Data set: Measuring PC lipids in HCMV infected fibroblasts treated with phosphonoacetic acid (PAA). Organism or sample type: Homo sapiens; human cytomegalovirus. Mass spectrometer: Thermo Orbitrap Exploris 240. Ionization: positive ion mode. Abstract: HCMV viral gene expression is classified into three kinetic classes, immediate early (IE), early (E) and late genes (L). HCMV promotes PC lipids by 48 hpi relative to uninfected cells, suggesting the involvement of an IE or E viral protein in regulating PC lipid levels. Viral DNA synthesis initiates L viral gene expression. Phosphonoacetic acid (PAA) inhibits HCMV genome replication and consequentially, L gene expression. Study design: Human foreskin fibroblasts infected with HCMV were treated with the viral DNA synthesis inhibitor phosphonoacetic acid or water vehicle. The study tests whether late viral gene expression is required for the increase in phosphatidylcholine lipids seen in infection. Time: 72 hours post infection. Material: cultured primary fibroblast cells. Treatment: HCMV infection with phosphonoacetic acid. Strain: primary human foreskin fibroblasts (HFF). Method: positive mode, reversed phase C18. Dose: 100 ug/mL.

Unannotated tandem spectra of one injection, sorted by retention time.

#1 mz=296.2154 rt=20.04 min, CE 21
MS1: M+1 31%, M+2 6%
90.977:1 125.107:21 207.185:42 296.215:100

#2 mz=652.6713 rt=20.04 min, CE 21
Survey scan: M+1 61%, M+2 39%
87.100:7 88.112:100 99.054:7 114.000:6 200.825:6 495.854:6 498.860:7 562.445:6 565.566:7 617.205:7 652.674:32

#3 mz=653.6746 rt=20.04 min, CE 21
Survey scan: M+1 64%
83.888:22 88.112:100 128.978:18 158.964:16 202.090:28 214.089:18 287.323:16 318.042:17 600.370:18 653.674:40

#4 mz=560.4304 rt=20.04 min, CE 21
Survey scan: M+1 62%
67.056:43 75.984:43 170.154:100 536.004:44

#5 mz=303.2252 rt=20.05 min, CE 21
51.189:9 88.112:11 89.850:8 100.820:8 102.128:100 104.168:9 111.342:7 113.428:8 158.465:9 158.473:9 269.519:8

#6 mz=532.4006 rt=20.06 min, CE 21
79.944:20 93.924:21 96.078:24 100.128:23 101.122:20 135.128:21 142.123:100 177.873:21 390.068:19

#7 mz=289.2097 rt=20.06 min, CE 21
88.112:100 100.951:10 131.123:11 186.137:11 189.826:10

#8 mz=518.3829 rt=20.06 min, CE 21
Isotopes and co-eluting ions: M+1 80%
66.931:22 85.909:22 92.122:21 118.935:20 128.107:100 151.905:20 204.975:27 353.924:20

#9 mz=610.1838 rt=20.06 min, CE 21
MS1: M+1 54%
116.907:11 355.069:82 411.936:12 497.272:12 537.534:15 577.618:11 610.185:100

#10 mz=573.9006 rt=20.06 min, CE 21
108.145:100 196.042:96 196.865:96 503.900:90 548.286:99

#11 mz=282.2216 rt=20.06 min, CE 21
59.890:5 90.108:4 107.952:4 117.907:4 129.915:5 260.041:4 282.222:100

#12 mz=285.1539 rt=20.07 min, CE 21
58.969:8 72.943:8 116.966:27 159.013:49 172.062:8 197.079:7 201.060:40 241.091:26 243.107:72 262.833:7 275.951:7 285.154:100

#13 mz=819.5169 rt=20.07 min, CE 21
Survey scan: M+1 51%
156.175:100 328.741:67 375.136:64 395.665:66 426.190:64 634.873:66 707.011:76 734.402:80

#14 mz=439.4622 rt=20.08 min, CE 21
50.079:74 57.062:63 70.069:80 97.017:76 101.962:73 102.128:77 120.059:64 150.048:72 188.936:75 255.154:100 307.802:70 315.256:74 316.190:73 351.687:80

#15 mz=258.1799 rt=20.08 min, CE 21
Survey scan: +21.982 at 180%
68.966:4 149.192:4 196.005:8 258.179:100

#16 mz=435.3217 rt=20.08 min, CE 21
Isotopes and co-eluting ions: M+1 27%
62.017:27 63.127:26 64.978:29 65.872:28 67.765:24 69.487:29 70.685:25 80.820:33 81.311:27 107.811:28 120.183:25 120.626:25 435.326:100

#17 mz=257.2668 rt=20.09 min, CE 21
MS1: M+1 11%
79.088:1 161.830:1 195.013:3 196.005:2 215.076:1 257.267:100

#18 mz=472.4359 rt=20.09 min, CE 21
102.128:100 115.968:31 279.865:36 279.884:40

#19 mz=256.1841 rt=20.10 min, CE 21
125.107:1 194.009:4 256.184:100

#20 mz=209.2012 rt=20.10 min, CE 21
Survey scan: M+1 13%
149.023:3 167.034:1 209.201:100

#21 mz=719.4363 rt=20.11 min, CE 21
110.906:95 117.120:87 142.172:100 300.973:99 309.756:97 684.887:97

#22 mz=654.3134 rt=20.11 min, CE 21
88.112:100 89.116:30 100.028:22 289.112:22 410.843:19 467.470:25 492.867:21 593.922:22

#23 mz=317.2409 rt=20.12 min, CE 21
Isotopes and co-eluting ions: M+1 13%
68.058:8 102.128:100 147.139:8 190.853:10 201.166:8 227.848:8

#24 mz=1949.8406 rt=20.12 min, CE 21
177.684:86 195.381:92 195.596:96 219.820:95 225.900:91 233.642:95 423.476:100

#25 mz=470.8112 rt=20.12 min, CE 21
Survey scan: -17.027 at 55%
58.000:44 156.055:47 192.928:47 214.937:46 293.203:58 321.966:48 350.739:59 363.791:100 371.323:51 384.699:46 408.787:64 413.263:65 470.811:60

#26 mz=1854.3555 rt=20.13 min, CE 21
156.469:76 186.763:91 188.230:77 245.138:76 261.473:79 304.536:79 317.067:79 334.743:100 441.879:86 571.375:89 586.043:81 996.947:91

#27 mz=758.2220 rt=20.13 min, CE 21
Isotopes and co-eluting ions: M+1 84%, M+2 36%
143.165:3 149.045:10 167.056:4 221.084:7 239.095:7 281.051:11 299.062:29 304.020:4 341.019:11 355.069:17 359.029:12 415.037:16 429.089:13 469.856:4 477.577:4 503.108:10 534.689:4 758.221:100

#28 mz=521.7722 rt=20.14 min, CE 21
271.726:22 330.845:100 403.237:23 521.772:67

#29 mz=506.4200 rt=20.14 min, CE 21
60.081:56 88.047:52 90.021:50 102.128:61 116.107:100 139.060:56 355.064:55

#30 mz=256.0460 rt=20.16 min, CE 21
125.107:11 194.009:62 256.046:100

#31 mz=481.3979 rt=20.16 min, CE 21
102.127:3 158.965:6 174.903:3 318.792:19 336.803:4 361.797:3 363.790:100 363.818:5 381.800:29 419.182:3 421.842:3 422.840:66 423.847:5 440.849:6 457.775:3

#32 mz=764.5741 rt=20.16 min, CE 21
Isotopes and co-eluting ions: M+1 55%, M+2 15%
102.128:100 764.574:38

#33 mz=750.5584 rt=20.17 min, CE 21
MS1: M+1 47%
88.112:100 750.558:58

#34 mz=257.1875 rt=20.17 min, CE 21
61.033:1 67.083:1 166.088:1 194.009:1 195.012:3 257.187:100

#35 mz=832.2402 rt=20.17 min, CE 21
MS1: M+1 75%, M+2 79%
132.977:7 144.147:6 169.178:8 170.191:9 184.802:6 202.066:9 221.085:10 281.052:13 299.062:14 311.920:7 355.070:40 359.030:7 369.719:6 415.035:10 832.240:100

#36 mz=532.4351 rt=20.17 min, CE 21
73.000:28 123.071:32 142.123:100 145.021:28 509.123:29

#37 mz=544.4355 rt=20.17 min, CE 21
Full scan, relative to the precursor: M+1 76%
70.026:36 72.093:37 158.964:49 216.019:60 227.083:100 331.223:47 390.211:44

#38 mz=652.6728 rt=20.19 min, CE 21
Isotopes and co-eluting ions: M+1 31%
81.013:8 88.112:100 130.850:7 132.077:7 154.168:7 189.086:6 357.215:7 454.215:7 454.916:7 565.567:15 652.671:27

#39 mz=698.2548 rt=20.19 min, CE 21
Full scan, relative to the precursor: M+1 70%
102.128:31 225.043:36 239.094:29 295.103:47 369.123:36 373.865:23 378.292:26 421.096:22 540.315:22 586.699:20 650.611:20 698.254:100

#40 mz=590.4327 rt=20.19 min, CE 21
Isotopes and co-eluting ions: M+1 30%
102.128:100 205.096:15 212.867:16 328.173:14 330.845:25 449.431:15 590.438:22

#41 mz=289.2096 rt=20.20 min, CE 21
82.935:12 88.112:100 89.036:12 133.876:13 145.864:12 202.066:26

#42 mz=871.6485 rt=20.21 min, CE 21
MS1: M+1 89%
102.128:9 106.127:11 209.201:100 282.942:10 395.424:10

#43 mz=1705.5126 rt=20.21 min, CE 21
158.425:75 178.564:100 235.819:77 294.466:94 324.767:80 371.058:79 1486.872:86

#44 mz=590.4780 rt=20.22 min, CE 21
64.977:12 90.993:11 102.124:14 102.128:100 200.060:15 272.152:11 319.371:12 330.845:28 444.225:12

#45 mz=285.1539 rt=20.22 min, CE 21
51.020:7 69.930:8 116.966:43 159.013:67 191.189:10 194.958:7 201.060:38 231.035:7 241.092:33 243.107:79 285.154:100

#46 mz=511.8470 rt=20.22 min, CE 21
76.034:57 94.066:56 133.086:86 148.923:59 206.917:64 210.084:63 327.201:100 407.156:77

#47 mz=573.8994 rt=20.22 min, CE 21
77.005:85 122.113:100 218.978:96 226.075:92 427.397:87 453.943:91

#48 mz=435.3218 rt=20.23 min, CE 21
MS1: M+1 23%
171.983:32 178.829:31 194.118:29 282.767:28 435.326:100

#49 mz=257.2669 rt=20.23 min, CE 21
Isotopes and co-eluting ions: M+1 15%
146.136:1 195.013:3 196.005:3 215.076:1 239.251:1 257.267:100

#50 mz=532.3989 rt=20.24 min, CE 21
83.888:30 84.019:31 93.073:34 106.972:33 142.123:100 188.019:32 209.752:30 225.059:33 235.785:30 335.699:29 336.073:36

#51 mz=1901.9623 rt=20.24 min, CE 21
200.789:94 207.237:70 207.368:77 237.908:83 279.552:72 289.231:71 347.885:75 723.914:79 1209.102:79 1250.182:81 1313.936:80 1498.131:88 1778.180:73 1790.003:100 1842.251:97

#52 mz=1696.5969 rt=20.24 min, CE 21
157.800:73 204.033:80 218.175:76 269.181:79 374.033:100 433.362:72 791.082:75 1030.201:80 1585.148:77

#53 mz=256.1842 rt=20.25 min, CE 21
125.107:1 194.009:4 256.184:100

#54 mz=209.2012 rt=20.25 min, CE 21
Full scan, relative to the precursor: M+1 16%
149.023:4 167.034:1 209.201:100

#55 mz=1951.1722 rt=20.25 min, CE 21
191.103:93 210.403:94 224.310:86 425.082:95 455.742:92 527.140:91 863.881:100

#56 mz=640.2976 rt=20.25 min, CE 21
85.881:19 102.128:100 103.131:32 117.992:15 170.831:17 220.885:22 500.920:18

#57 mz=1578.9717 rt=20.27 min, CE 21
230.131:87 274.531:91 338.612:86 384.886:91 440.136:100 539.978:100 559.750:95

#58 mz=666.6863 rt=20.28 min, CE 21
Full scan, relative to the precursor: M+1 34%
77.968:6 102.128:100 150.981:5 307.986:5 498.752:5 565.569:8 666.687:14

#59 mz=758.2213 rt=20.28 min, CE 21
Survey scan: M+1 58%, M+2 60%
149.045:10 152.995:3 221.084:9 239.095:4 281.052:13 299.062:33 301.230:3 341.018:5 355.070:14 359.028:16 375.884:4 415.037:14 429.088:19 503.107:12 616.670:3 616.744:3 758.221:100

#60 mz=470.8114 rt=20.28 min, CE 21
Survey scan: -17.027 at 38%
50.488:40 50.850:41 59.930:44 73.311:44 102.282:47 135.576:38 151.566:45 186.085:42 363.791:100
